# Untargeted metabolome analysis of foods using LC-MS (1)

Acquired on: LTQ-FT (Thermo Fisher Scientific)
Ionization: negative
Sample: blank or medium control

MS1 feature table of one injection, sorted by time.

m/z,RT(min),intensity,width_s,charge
394.601,0.29,7.6e2,28,-
552.425,0.33,1.1e3,35,-
690.545,0.46,1.6e3,20,-
1381.062,0.46,8.5e2,28,-
690.536,0.59,1.6e3,25,-
613.810,0.59,1.5e3,13,-
552.417,0.63,7.4e2,18,-
394.594,0.67,9.2e2,18,-
552.451,0.88,8.4e2,27,-
789.211,1.00,1.1e3,50,-
690.561,1.04,1.4e3,32,-
613.835,1.04,1.4e3,27,-
613.845,1.08,1.4e3,17,-
789.230,1.08,1.0e3,21,-
552.464,1.08,9.0e2,19,-
613.852,1.12,1.2e3,19,-
613.813,1.20,1.6e3,12,-
690.534,1.20,1.5e3,15,-
552.438,1.20,8.6e2,23,-
613.819,1.24,1.1e3,16,-
613.843,1.33,1.5e3,16,-
690.559,1.37,1.4e3,23,-
613.832,1.37,1.4e3,16,-
789.161,1.50,1.1e3,13,-
552.412,1.50,9.8e2,7,-
613.804,1.54,1.4e3,22,-
552.427,1.54,8.5e2,14,-
394.595,1.54,7.5e2,22,-
690.533,1.58,1.4e3,14,-
789.179,1.58,1.0e3,14,-
552.441,1.62,1.1e3,61,-
424.954,1.62,8.4e2,27,-
690.542,1.66,1.7e3,27,-
613.817,1.66,1.5e3,25,-
690.521,1.74,1.5e3,15,-
394.601,1.79,8.3e2,30,-
789.226,1.96,8.8e2,25,-
552.462,1.96,8.1e2,10,-
613.825,2.09,1.4e3,23,-
690.550,2.09,1.3e3,20,-
789.196,2.09,1.1e3,34,-
552.448,2.09,9.8e2,15,-
690.569,2.17,1.4e3,13,-
613.840,2.17,1.4e3,13,-
552.457,2.17,9.3e2,12,-
424.970,2.17,7.6e2,12,-
394.616,2.17,7.1e2,15,-
552.466,2.20,7.6e2,9,-
394.594,2.37,7.8e2,41,-
690.522,2.41,1.5e3,12,-
613.797,2.41,1.2e3,12,-
789.165,2.41,1.0e3,12,-
424.942,2.41,8.1e2,12,-
613.789,2.45,9.4e2,19,-
690.512,2.45,8.8e2,17,-
613.813,2.53,1.6e3,47,-
394.599,2.57,7.2e2,17,-
613.840,2.65,1.5e3,18,-
690.569,2.65,1.4e3,18,-
789.218,2.65,1.1e3,13,-
394.615,2.65,8.5e2,18,-
424.970,2.65,8.1e2,18,-
613.823,2.74,1.5e3,27,-
552.445,2.74,9.7e2,20,-
789.198,2.87,1.1e3,17,-
690.522,2.90,1.4e3,10,-
613.799,2.90,1.3e3,12,-
552.421,2.90,8.3e2,12,-
613.785,2.94,8.7e2,12,-
789.159,2.94,8.3e2,7,-
690.504,2.94,8.2e2,9,-
690.537,3.02,1.6e3,76,-
552.431,3.02,1.1e3,22,-
613.830,3.15,1.5e3,12,-
552.449,3.19,9.8e2,17,-
424.962,3.19,7.6e2,32,-
394.608,3.19,7.2e2,9,-
690.552,3.23,1.6e3,52,-
613.822,3.23,1.5e3,24,-
789.200,3.23,1.2e3,15,-
552.441,3.27,1.0e3,27,-
394.603,3.27,7.9e2,29,-
424.956,3.27,7.5e2,72,-
613.835,3.38,1.4e3,13,-
690.531,3.47,1.5e3,15,-
613.809,3.47,1.4e3,11,-
552.429,3.47,9.5e2,18,-
424.946,3.47,7.3e2,25,-
394.594,3.47,7.2e2,23,-
613.795,3.60,1.5e3,13,-
690.515,3.60,1.4e3,10,-
552.417,3.60,9.4e2,10,-
424.940,3.60,7.8e2,27,-
394.586,3.60,7.5e2,25,-
394.590,3.64,7.4e2,17,-
613.786,3.68,1.0e3,20,-
613.774,3.68,9.4e2,10,-
613.817,3.81,1.6e3,15,-
690.541,3.81,1.5e3,12,-
552.436,3.81,9.3e2,15,-
1381.053,3.81,7.8e2,32,-
552.427,3.97,1.0e3,12,-
690.555,4.05,1.5e3,15,-
613.823,4.14,1.4e3,33,-
789.192,4.14,1.1e3,35,-
552.441,4.14,9.6e2,35,-
690.547,4.18,1.5e3,35,-
424.954,4.18,7.9e2,28,-
394.603,4.18,7.6e2,43,-
1381.062,4.18,7.4e2,26,-
613.831,4.35,1.5e3,33,-
552.449,4.35,1.1e3,50,-
394.606,4.35,7.7e2,67,-
424.963,4.35,7.5e2,28,-
1381.080,4.48,7.9e2,17,-
690.526,4.52,1.2e3,18,-
613.803,4.52,1.1e3,18,-
394.610,4.57,8.1e2,25,-
690.576,4.68,1.5e3,22,-
613.849,4.68,1.4e3,15,-
613.859,4.68,1.2e3,17,-
789.228,4.68,1.1e3,17,-
552.465,4.68,8.5e2,17,-
552.477,4.68,8.1e2,7,-
613.799,4.81,1.1e3,15,-
690.560,4.85,1.6e3,15,-
789.208,4.85,1.2e3,12,-
424.965,4.85,8.3e2,9,-
613.840,4.89,1.0e3,30,-
690.540,5.00,1.6e3,18,-
613.815,5.00,1.6e3,18,-
789.187,5.00,1.2e3,18,-
552.435,5.00,1.0e3,18,-
1381.044,5.00,8.7e2,30,-
394.599,5.00,8.6e2,35,-
460.364,5.00,7.4e2,24,-
703.637,5.07,1.9e3,15,-
469.781,5.07,1.5e3,15,-
424.952,5.07,9.0e2,18,-
690.525,5.13,1.2e3,22,-
613.816,5.33,1.4e3,19,-
690.526,5.38,1.7e3,22,-
613.803,5.38,1.6e3,36,-
789.170,5.38,1.2e3,22,-
394.591,5.38,9.6e2,45,-
424.945,5.38,8.9e2,39,-
613.792,5.43,1.4e3,14,-
789.153,5.43,1.2e3,22,-
352.853,5.43,1.2e3,11,-
394.585,5.43,8.6e2,20,-
690.499,5.56,1.4e3,17,-
789.191,5.70,1.2e3,17,-
552.440,5.70,1.1e3,14,-
394.601,5.70,9.1e2,16,-
424.955,5.70,8.8e2,14,-
690.554,5.74,1.3e3,39,-
1381.091,5.97,8.2e2,47,-
789.226,6.01,1.1e3,38,-
394.618,6.20,8.4e2,35,-
690.564,6.25,1.6e3,41,-
394.613,6.25,8.6e2,49,-
613.836,6.29,1.6e3,47,-
789.213,6.29,1.2e3,55,-
552.451,6.29,1.0e3,49,-
424.966,6.29,8.5e2,41,-
613.813,6.42,1.3e3,14,-
789.184,6.42,1.0e3,22,-
552.429,6.42,9.0e2,25,-
613.824,6.52,1.5e3,30,-
352.854,6.56,1.4e3,87,-
660.709,6.56,1.1e3,124,-
613.802,6.56,8.6e2,14,-
690.523,6.56,7.8e2,14,-
690.575,6.66,1.6e3,57,-
394.620,6.66,8.1e2,41,-
690.588,6.74,1.5e3,14,-
613.858,6.74,1.5e3,17,-
552.472,6.74,9.1e2,32,-
394.627,6.74,7.8e2,11,-
789.241,6.79,1.2e3,22,-
613.867,6.85,1.4e3,17,-
424.974,6.88,8.7e2,29,-
613.845,6.93,1.6e3,22,-
552.463,6.93,1.1e3,21,-
690.568,6.98,1.4e3,22,-
789.223,6.98,1.2e3,18,-
690.576,7.02,1.6e3,18,-
613.807,7.07,1.3e3,8,-
613.835,7.19,1.5e3,24,-
690.560,7.19,1.4e3,25,-
789.207,7.19,9.6e2,18,-
352.854,7.28,9.8e2,68,-
613.817,7.31,1.6e3,36,-
394.598,7.31,9.3e2,51,-
1381.048,7.31,8.7e2,42,-
424.948,7.36,8.0e2,26,-
613.804,7.54,1.4e3,21,-
690.542,7.62,1.6e3,49,-
789.186,7.62,1.2e3,34,-
552.436,7.62,1.0e3,56,-
690.553,7.79,1.5e3,27,-
789.198,7.79,1.2e3,47,-
424.962,7.79,7.9e2,10,-
789.171,7.88,7.7e2,29,-
424.952,7.93,9.5e2,62,-
613.851,8.04,9.2e2,15,-
613.826,8.11,1.5e3,21,-
789.207,8.11,1.1e3,18,-
552.443,8.11,1.0e3,25,-
394.606,8.11,8.9e2,40,-
1381.070,8.15,8.0e2,13,-
424.959,8.15,8.0e2,22,-
394.602,8.20,8.2e2,66,-
613.839,8.24,9.9e2,18,-
394.618,8.32,8.9e2,28,-
552.461,8.36,1.0e3,26,-
424.971,8.36,8.5e2,44,-
1381.116,8.36,7.7e2,31,-
690.576,8.45,1.7e3,34,-
613.847,8.49,1.6e3,28,-
613.859,8.54,1.7e3,18,-
690.594,8.54,1.6e3,10,-
552.479,8.54,1.1e3,13,-
424.985,8.54,8.7e2,13,-
789.226,8.58,1.1e3,36,-
613.827,8.71,1.5e3,18,-
394.606,8.71,8.5e2,24,-
789.164,8.79,1.2e3,11,-
613.837,8.85,1.4e3,29,-
789.212,8.85,1.2e3,47,-
1381.093,8.85,8.4e2,20,-
690.525,8.93,1.5e3,28,-
552.449,8.93,7.5e2,26,-
789.227,8.97,8.4e2,13,-
613.815,9.02,1.5e3,13,-
552.430,9.02,1.1e3,8,-
394.596,9.02,8.7e2,42,-
424.950,9.02,8.6e2,26,-
613.804,9.05,1.5e3,21,-
789.169,9.05,1.2e3,10,-
613.788,9.10,1.5e3,18,-
552.415,9.10,1.0e3,31,-
613.834,9.14,1.6e3,12,-
424.962,9.19,8.0e2,24,-
613.820,9.41,1.6e3,24,-
690.541,9.41,1.6e3,42,-
789.204,9.45,1.2e3,45,-
552.439,9.45,1.1e3,51,-
690.522,9.50,1.2e3,16,-
613.800,9.50,1.1e3,19,-
789.166,9.50,8.8e2,11,-
552.420,9.50,8.2e2,16,-
552.431,9.54,9.1e2,37,-
690.560,9.80,1.6e3,38,-
613.832,9.80,1.6e3,29,-
424.964,9.80,8.8e2,32,-
394.610,9.80,8.7e2,24,-
1381.056,9.85,8.1e2,22,-
394.602,9.93,8.8e2,93,-
552.443,10.07,1.1e3,26,-
424.959,10.07,8.7e2,20,-
394.596,10.27,8.1e2,50,-
690.533,10.40,1.6e3,48,-
613.808,10.40,1.5e3,32,-
588.898,10.46,1.9e3,11,-
394.891,10.46,1.1e3,17,-
235.926,10.46,7.1e2,12,-
613.818,10.52,1.6e3,22,-
248.961,10.52,1.2e3,15,-
1381.052,10.52,8.4e2,92,-
326.903,10.52,7.9e2,15,-
552.436,10.58,1.0e3,71,-
424.953,10.58,9.3e2,40,-
613.824,10.74,1.1e3,26,-
690.507,10.74,9.7e2,21,-
613.787,10.83,9.2e2,20,-
690.524,10.83,8.9e2,33,-
789.215,10.92,1.2e3,12,-
552.452,10.92,9.7e2,43,-
424.965,10.92,8.4e2,43,-
690.541,11.00,1.5e3,40,-
613.832,11.12,1.6e3,33,-
690.555,11.12,9.6e2,18,-
424.959,11.12,7.7e2,22,-
789.190,11.25,1.2e3,22,-
690.549,11.29,1.6e3,50,-
613.822,11.29,1.6e3,30,-
394.605,11.29,9.2e2,78,-
613.843,11.33,1.6e3,18,-
690.570,11.33,1.6e3,26,-
552.459,11.33,1.0e3,16,-
789.222,11.33,1.0e3,23,-
424.971,11.33,9.5e2,13,-
394.616,11.33,8.7e2,18,-
1381.105,11.33,8.4e2,15,-
552.442,11.50,1.2e3,46,-
424.957,11.55,9.2e2,51,-
613.839,11.59,1.3e3,13,-
690.525,11.63,1.6e3,15,-
613.803,11.63,1.5e3,15,-
552.425,11.63,9.5e2,13,-
424.946,11.67,8.2e2,10,-
394.593,11.67,7.3e2,15,-
613.812,11.72,1.3e3,26,-
690.577,11.86,1.6e3,28,-
613.840,11.86,1.5e3,16,-
552.457,11.86,1.1e3,29,-
1381.100,11.86,8.6e2,21,-
613.850,11.98,1.5e3,22,-
789.232,11.98,1.2e3,28,-
552.466,11.98,1.0e3,22,-
394.621,11.98,8.5e2,22,-
424.977,11.98,8.2e2,15,-
613.821,12.27,1.4e3,18,-
613.856,12.31,1.2e3,19,-
424.979,12.31,7.5e2,29,-
690.555,12.50,1.5e3,32,-
613.828,12.50,1.5e3,21,-
789.203,12.50,1.1e3,41,-
613.810,12.63,1.3e3,24,-
690.531,12.67,1.2e3,16,-
1381.099,12.72,8.3e2,29,-
613.837,12.76,1.5e3,16,-
394.613,12.76,8.6e2,24,-
552.455,12.86,1.1e3,13,-
690.528,12.98,1.5e3,19,-
613.805,12.98,1.4e3,10,-
789.175,12.98,1.1e3,29,-
613.818,13.03,1.5e3,50,-
552.436,13.03,1.0e3,27,-
552.444,13.07,9.5e2,19,-
690.538,13.26,1.5e3,13,-
552.434,13.26,9.3e2,11,-
394.600,13.26,8.6e2,15,-
613.791,13.34,1.2e3,24,-
552.415,13.34,7.6e2,13,-
307.856,13.47,1.8e3,19,-
613.835,13.47,1.6e3,19,-
789.204,13.47,1.2e3,20,-
424.963,13.47,8.3e2,19,-
235.926,13.47,7.5e2,26,-
690.569,13.54,1.6e3,16,-
352.854,13.54,1.4e3,17,-
424.968,13.54,9.1e2,16,-
394.614,13.54,9.0e2,16,-
690.520,13.76,1.3e3,34,-
613.798,13.76,1.3e3,32,-
789.163,13.76,9.6e2,24,-
690.548,13.93,1.7e3,36,-
789.192,13.93,1.2e3,18,-
552.440,13.93,1.0e3,44,-
394.603,13.93,9.2e2,23,-
424.957,13.93,9.2e2,18,-
1381.042,13.93,8.4e2,43,-
552.424,14.07,8.0e2,37,-
690.535,14.15,1.6e3,39,-
613.810,14.15,1.5e3,29,-
424.951,14.15,8.1e2,49,-
789.180,14.20,1.1e3,48,-
552.434,14.20,1.0e3,31,-
789.215,14.28,8.0e2,15,-
613.816,14.33,1.5e3,20,-
394.599,14.37,8.0e2,64,-
424.959,14.45,1.0e3,22,-
1381.071,14.45,8.1e2,35,-
690.554,14.49,1.7e3,27,-
613.827,14.49,1.6e3,10,-
789.201,14.49,1.2e3,14,-
552.447,14.49,1.1e3,22,-
394.607,14.49,9.5e2,27,-
460.373,14.49,7.5e2,22,-
690.527,14.61,1.6e3,15,-
552.425,14.61,9.4e2,15,-
424.944,14.61,7.7e2,15,-
552.463,14.65,1.1e3,12,-
613.832,14.70,1.5e3,18,-
424.962,14.70,8.2e2,19,-
394.610,14.70,7.8e2,19,-
394.621,14.77,7.5e2,18,-
394.615,14.86,7.6e2,15,-
613.846,14.90,1.5e3,18,-
789.226,14.90,1.1e3,28,-
613.806,14.99,1.6e3,12,-
789.179,14.99,1.1e3,30,-
424.948,14.99,9.5e2,28,-
394.593,14.99,8.9e2,11,-
789.191,15.03,1.0e3,18,-
690.542,15.08,1.7e3,18,-
613.817,15.08,1.5e3,13,-
552.436,15.08,1.0e3,28,-
394.598,15.08,8.5e2,30,-
613.796,15.21,1.4e3,13,-
789.166,15.21,1.0e3,12,-
394.589,15.21,7.1e2,20,-
690.529,15.25,1.6e3,30,-
613.805,15.25,1.6e3,22,-
1381.039,15.25,7.7e2,32,-
690.564,15.44,1.6e3,15,-
789.215,15.44,1.1e3,39,-
552.462,15.61,8.8e2,27,-
